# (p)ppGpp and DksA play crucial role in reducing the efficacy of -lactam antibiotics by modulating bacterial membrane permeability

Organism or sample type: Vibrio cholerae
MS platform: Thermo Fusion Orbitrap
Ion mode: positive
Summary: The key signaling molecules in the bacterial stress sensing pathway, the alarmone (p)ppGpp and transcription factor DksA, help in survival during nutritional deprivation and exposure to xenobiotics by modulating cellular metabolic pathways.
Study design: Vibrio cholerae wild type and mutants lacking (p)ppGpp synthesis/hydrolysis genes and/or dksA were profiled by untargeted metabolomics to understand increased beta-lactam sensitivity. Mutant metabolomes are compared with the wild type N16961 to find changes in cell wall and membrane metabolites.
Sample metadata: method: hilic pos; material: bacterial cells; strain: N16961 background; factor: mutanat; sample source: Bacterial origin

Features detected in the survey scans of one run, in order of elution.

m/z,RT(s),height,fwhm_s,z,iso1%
320.2948,186,2.7e4,9,-,-
102.1278,186,2.3e4,26,-,-
214.2529,186,1.8e4,7,-,-
818.3593,186,1.1e4,106,-,-
430.2437,186,1.1e4,106,-,-
409.1580,186,9.4e3,12,-,-
238.1159,186,8.3e3,11,-,-
690.5069,186,8.1e3,19,-,-
159.1128,186,7.4e3,74,-,-
207.1591,186,6.6e3,21,-,-
377.1456,188,9.1e4,21,1,19
200.2373,188,5.8e4,7,-,-
339.1412,188,5.3e4,18,1,16
259.1037,188,4.4e4,18,-,-
394.1973,188,3.6e4,11,-,-
402.2345,188,3.3e4,11,-,-
334.1762,188,3.2e4,12,-,-
228.2322,188,2.6e4,14,-,-
216.0979,188,2.1e4,26,-,-
575.3188,188,1.9e4,9,-,-
360.2130,188,1.9e4,7,-,-
302.1711,188,1.7e4,9,-,-
130.0499,188,1.2e4,11,-,-
133.0720,188,8.4e3,12,-,-
218.1540,188,7.3e3,41,-,-
112.0359,188,6.7e3,11,-,-
526.2550,188,6.6e3,7,-,-
227.0429,190,7.1e4,9,-,-
484.2542,190,4.8e4,173,-,-
189.0870,190,4.7e4,9,-,-
446.2385,190,2.0e4,141,-,-
256.2635,190,1.4e4,16,-,-
242.1499,190,8.3e3,12,-,-
243.1339,190,8.1e3,11,-,-
165.1135,190,7.0e3,18,-,-
262.7581,192,5.5e4,11,-,-
134.0326,192,4.7e4,19,-,-
336.6907,192,4.3e4,9,-,-
260.7608,192,4.1e4,9,-,-
192.1747,192,3.9e4,5,-,-
